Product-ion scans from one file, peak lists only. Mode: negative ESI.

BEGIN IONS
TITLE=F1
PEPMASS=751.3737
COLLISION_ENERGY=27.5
59.012 1
71.012 1
72.992 3
75.007 100
89.023 1
101.023 1
277.217 3
397.134 5
415.146 2
END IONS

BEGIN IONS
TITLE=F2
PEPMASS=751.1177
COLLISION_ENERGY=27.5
59.012 3
71.012 2
79.956 3
85.028 1
96.959 100
101.023 1
113.023 1
285.040 1
END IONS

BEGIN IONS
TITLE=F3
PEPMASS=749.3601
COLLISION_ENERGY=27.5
59.012 28
61.987 13
69.033 3
71.013 21
72.992 4
85.028 6
87.008 4
89.023 17
96.959 3
101.023 17
111.080 8
113.023 8
119.034 5
125.023 5
161.044 3
179.055 4
195.138 5
209.118 16
211.134 14
227.128 5
235.083 5
253.092 3
291.197 100
292.200 7
397.135 49
398.137 3
415.145 24
689.335 12
END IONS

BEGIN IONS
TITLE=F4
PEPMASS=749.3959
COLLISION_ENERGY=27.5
59.012 15
61.987 17
70.978 4
71.013 7
75.007 7
83.012 2
83.049 5
87.007 3
88.987 4
89.023 5
96.959 8
99.007 2
101.023 5
113.023 3
137.022 2
163.112 3
183.138 6
209.118 100
210.121 5
211.133 95
212.137 5
227.129 14
235.082 2
253.092 8
291.196 4
397.134 3
445.208 3
447.222 6
END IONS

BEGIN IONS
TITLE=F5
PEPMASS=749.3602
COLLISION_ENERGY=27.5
57.033 4
59.012 28
61.987 15
71.012 26
75.007 4
85.028 7
87.007 5
89.023 17
96.959 9
101.023 13
111.080 8
113.023 10
119.034 4
125.023 9
161.045 4
179.055 4
195.138 5
209.118 25
211.133 21
227.128 7
235.082 7
253.093 4
291.197 100
292.200 5
397.135 50
398.137 4
415.146 24
689.336 14
END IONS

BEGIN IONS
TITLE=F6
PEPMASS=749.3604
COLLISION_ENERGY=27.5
59.013 37
61.987 27
71.013 37
72.992 8
75.007 10
85.028 7
89.023 22
96.959 23
99.008 7
101.023 22
113.023 17
119.034 9
125.023 9
134.036 21
149.023 8
152.010 8
160.015 7
165.128 20
175.039 8
193.050 27
209.117 15
211.133 8
223.060 9
247.205 9
291.196 100
397.135 54
415.144 28
749.358 8
END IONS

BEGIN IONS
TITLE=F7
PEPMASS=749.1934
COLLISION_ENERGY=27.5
59.012 36
70.019 3
71.012 4
85.028 2
89.023 2
93.033 2
96.959 2
99.080 14
101.023 1
108.020 1
109.029 1
113.023 3
117.034 2
127.075 10
137.023 2
145.086 100
146.090 3
149.023 1
152.010 2
165.055 1
187.097 44
188.101 1
267.072 2
268.038 4
269.045 73
270.049 5
311.057 3
473.107 2
END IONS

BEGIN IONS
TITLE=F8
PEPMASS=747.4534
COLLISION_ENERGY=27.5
57.033 3
59.013 17
71.012 21
72.992 7
75.007 24
83.013 2
84.021 2
85.028 24
87.008 7
89.023 3
95.012 5
99.007 14
103.002 2
113.023 24
115.003 3
117.018 3
163.112 5
175.024 4
209.118 38
210.121 2
227.128 4
249.062 3
255.233 100
256.236 8
505.300 3
715.427 88
716.430 15
747.453 68
END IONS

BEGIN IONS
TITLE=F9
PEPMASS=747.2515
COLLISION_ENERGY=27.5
59.012 100
78.958 2
171.101 2
277.215 2
455.172 3
456.181 1
469.115 1
473.182 4
474.183 1
496.137 3
511.159 1
512.133 11
513.134 1
526.150 13
527.152 3
569.168 2
599.176 1
601.195 2
614.201 71
615.204 15
632.170 2
646.191 10
647.195 2
687.230 5
747.252 46
END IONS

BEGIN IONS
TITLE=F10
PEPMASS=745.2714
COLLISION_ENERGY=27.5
57.033 4
58.005 5
59.012 100
71.013 67
72.992 6
85.028 13
87.007 5
89.023 79
95.013 6
96.959 5
101.023 31
113.023 26
119.034 29
134.036 9
143.034 6
149.023 9
150.032 8
160.016 8
161.045 6
164.047 4
165.055 8
175.040 8
179.056 21
193.050 8
195.065 5
223.061 5
535.197 8
745.276 4
END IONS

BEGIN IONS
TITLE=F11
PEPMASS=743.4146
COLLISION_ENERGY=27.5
78.958 100
93.998 36
127.828 35
171.102 50
187.840 30
211.134 63
281.248 96
359.403 37
413.742 38
429.260 39
522.524 45
737.705 39
END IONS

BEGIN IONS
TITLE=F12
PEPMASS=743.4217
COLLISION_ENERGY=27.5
59.012 12
59.945 1
61.987 5
71.012 4
78.958 2
89.023 1
101.023 3
113.023 2
116.928 1
141.017 1
167.936 1
171.102 100
172.105 4
195.138 4
206.874 1
211.133 3
223.134 2
235.082 4
253.093 13
275.201 8
293.212 49
294.214 5
323.840 1
407.190 3
469.122 1
615.380 1
643.537 1
743.417 1
END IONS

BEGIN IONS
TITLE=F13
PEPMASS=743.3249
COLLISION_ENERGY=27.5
59.013 53
71.013 38
85.028 14
89.023 27
93.033 11
96.959 13
101.023 22
113.023 15
134.037 10
137.024 19
149.024 15
153.018 16
160.015 11
164.047 19
175.039 13
177.019 12
190.027 17
193.050 14
197.118 37
209.118 87
223.061 22
227.128 28
291.196 10
309.207 100
397.136 35
415.145 49
707.347 19
743.329 83
END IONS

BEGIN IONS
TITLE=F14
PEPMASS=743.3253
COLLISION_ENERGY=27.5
59.013 40
71.012 28
85.028 17
87.007 9
89.023 17
93.033 7
96.959 14
101.023 15
113.023 18
134.036 8
137.023 11
149.024 10
164.047 12
190.026 11
193.050 11
197.118 34
205.050 12
209.118 49
210.120 8
223.061 19
227.128 16
291.196 12
309.207 100
310.211 9
397.133 34
415.146 50
707.351 14
743.328 77
END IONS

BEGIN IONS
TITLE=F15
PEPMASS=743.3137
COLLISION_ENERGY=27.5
59.013 100
60.016 1
71.013 12
73.028 4
83.013 2
85.028 7
89.023 2
99.008 2
101.023 9
113.023 5
161.045 5
191.055 1
269.103 11
311.113 7
387.202 9
388.207 1
END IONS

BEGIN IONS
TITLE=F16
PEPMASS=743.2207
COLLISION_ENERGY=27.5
59.012 6
69.989 3
71.012 4
85.028 2
96.959 2
101.023 4
109.028 2
133.028 5
149.023 2
151.003 5
175.039 3
183.138 3
199.039 2
209.117 4
211.134 2
256.038 2
284.032 48
285.040 100
286.044 6
289.180 3
307.191 4
397.135 3
415.145 3
471.092 4
655.238 3
681.218 7
699.229 58
700.232 11
END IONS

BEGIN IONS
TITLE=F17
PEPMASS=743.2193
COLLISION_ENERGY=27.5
59.012 11
71.012 9
91.018 33
109.028 35
113.023 7
121.028 15
134.036 10
135.008 92
137.023 12
147.044 8
149.023 68
153.018 41
160.016 19
163.039 7
164.047 44
175.003 7
175.039 26
179.070 7
190.026 15
193.013 8
193.050 19
205.050 23
208.037 19
223.061 100
309.208 7
411.093 25
429.103 61
519.150 26
END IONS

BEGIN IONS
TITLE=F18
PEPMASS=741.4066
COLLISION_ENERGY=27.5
59.013 10
71.012 7
89.023 5
96.959 5
97.065 6
101.023 6
111.080 4
113.023 3
151.112 16
169.123 88
170.126 4
185.117 3
197.118 25
199.133 3
209.118 8
210.121 3
211.133 8
212.137 3
213.113 15
227.129 3
253.093 6
291.196 5
293.211 3
294.215 2
309.207 13
431.193 4
449.201 6
741.407 100
END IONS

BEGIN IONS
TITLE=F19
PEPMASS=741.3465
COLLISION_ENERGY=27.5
59.012 9
61.987 3
71.013 6
83.049 2
85.028 3
89.023 7
93.033 3
101.023 3
113.023 3
134.036 2
137.023 3
149.023 2
163.039 2
163.112 2
164.047 2
175.039 2
190.026 3
209.118 100
210.121 6
223.061 3
227.128 25
235.082 3
253.092 7
285.040 2
445.207 6
446.210 3
637.321 2
741.345 21
END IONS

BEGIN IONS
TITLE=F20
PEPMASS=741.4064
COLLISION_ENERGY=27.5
57.033 3
59.013 8
71.013 6
83.049 3
89.023 5
97.028 3
97.065 5
101.023 5
111.080 4
113.023 2
151.112 18
169.122 82
170.126 4
171.101 3
185.117 2
195.102 2
197.118 14
209.117 5
211.133 9
213.113 14
227.128 2
235.082 2
253.092 7
291.197 8
309.208 9
431.190 4
449.203 5
741.406 100
END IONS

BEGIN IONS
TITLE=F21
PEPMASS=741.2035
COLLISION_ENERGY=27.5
59.012 18
71.013 14
85.028 11
93.033 13
96.959 6
101.023 7
108.020 6
109.029 8
117.033 17
119.049 22
153.018 6
166.027 6
181.049 9
191.055 7
253.050 9
293.045 34
295.061 18
307.060 7
315.071 8
319.061 19
337.071 13
367.082 7
397.071 8
413.102 11
417.159 7
457.093 15
577.135 15
741.202 100
END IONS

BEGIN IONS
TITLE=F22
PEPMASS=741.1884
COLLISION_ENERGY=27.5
57.033 4
59.012 36
71.013 28
72.992 7
75.007 29
85.028 31
87.007 12
89.023 11
91.018 10
95.013 6
99.008 11
101.023 3
103.002 4
109.028 12
113.023 40
129.018 3
135.008 23
135.029 46
153.018 15
193.034 3
205.071 4
249.061 9
267.072 100
268.075 5
291.072 11
335.062 18
471.115 7
741.181 7
END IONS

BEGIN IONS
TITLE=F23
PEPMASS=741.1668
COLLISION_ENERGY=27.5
59.012 5
63.023 2
65.002 19
71.013 3
83.013 7
107.013 25
109.028 2
125.023 6
134.036 4
135.044 67
149.023 4
151.003 100
152.006 3
161.023 4
169.013 4
175.003 3
190.026 5
193.050 2
205.050 6
223.060 4
285.040 4
287.056 60
288.059 4
301.071 14
409.114 4
561.123 2
697.176 14
698.181 2
END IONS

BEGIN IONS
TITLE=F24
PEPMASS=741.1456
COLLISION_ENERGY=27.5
59.012 4
61.987 2
71.013 2
77.038 2
121.028 100
122.032 3
165.018 75
166.022 2
181.065 2
191.034 2
197.117 2
209.118 16
210.121 7
211.133 10
212.137 4
225.055 1
227.128 3
228.130 2
253.093 4
277.217 2
291.195 2
293.212 7
294.215 6
309.206 3
310.211 2
313.072 2
357.061 10
741.149 4
END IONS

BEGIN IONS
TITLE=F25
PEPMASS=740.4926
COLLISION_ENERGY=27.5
59.012 3
61.987 100
83.049 2
225.160 1
678.501 1
679.503 5
680.505 9
740.497 1
END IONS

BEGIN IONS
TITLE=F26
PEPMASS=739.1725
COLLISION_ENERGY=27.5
57.033 6
59.012 2
71.012 4
72.992 1
75.007 1
83.013 3
85.028 37
87.007 2
93.033 2
101.023 3
109.028 1
111.008 17
129.018 10
134.036 2
135.044 29
147.029 2
161.023 2
173.044 2
179.034 25
180.038 1
191.019 1
191.055 50
205.034 19
223.045 100
224.048 2
353.087 38
354.091 2
385.076 5
END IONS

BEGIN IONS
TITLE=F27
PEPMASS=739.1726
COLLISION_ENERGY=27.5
59.013 4
71.013 3
85.028 2
89.023 1
91.018 11
95.013 1
96.959 4
108.021 15
109.028 6
113.023 2
123.008 5
135.008 12
137.023 4
149.023 2
152.010 14
153.018 6
161.023 1
164.047 2
190.026 2
205.050 2
223.060 2
243.066 100
244.069 6
279.052 2
297.061 1
339.072 2
447.129 27
448.133 2
END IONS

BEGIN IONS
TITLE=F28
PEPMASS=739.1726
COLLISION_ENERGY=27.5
57.033 5
85.028 30
87.007 3
101.024 3
111.007 16
129.018 7
135.044 24
161.024 3
179.034 23
191.055 46
205.035 17
223.045 100
306.680 3
353.088 40
361.251 3
372.801 3
385.078 8
426.992 3
447.893 3
642.470 3
END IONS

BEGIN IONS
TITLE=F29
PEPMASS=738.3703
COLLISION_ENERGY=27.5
57.033 4
59.012 26
61.987 33
71.012 20
73.028 7
83.013 5
85.028 10
87.007 7
89.023 6
96.959 11
101.023 12
113.023 8
122.060 5
125.023 8
125.096 29
209.118 12
211.133 8
244.170 22
270.187 18
314.177 5
370.275 7
396.252 6
414.264 7
432.277 8
440.281 8
458.292 13
694.345 38
738.371 100
END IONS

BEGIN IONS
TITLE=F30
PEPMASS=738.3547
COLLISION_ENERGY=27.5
59.012 2
61.987 100
71.012 1
89.023 1
101.023 1
209.118 6
211.134 2
227.129 1
253.092 1
277.217 2
278.221 1
279.224 1
293.212 3
398.139 1
399.140 2
END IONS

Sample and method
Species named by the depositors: Wisteria sinensis
Mass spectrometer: Q Exactive
Dataset: Reference metabolome of Wisteria sinensis, several tissues, redundant spectra removed
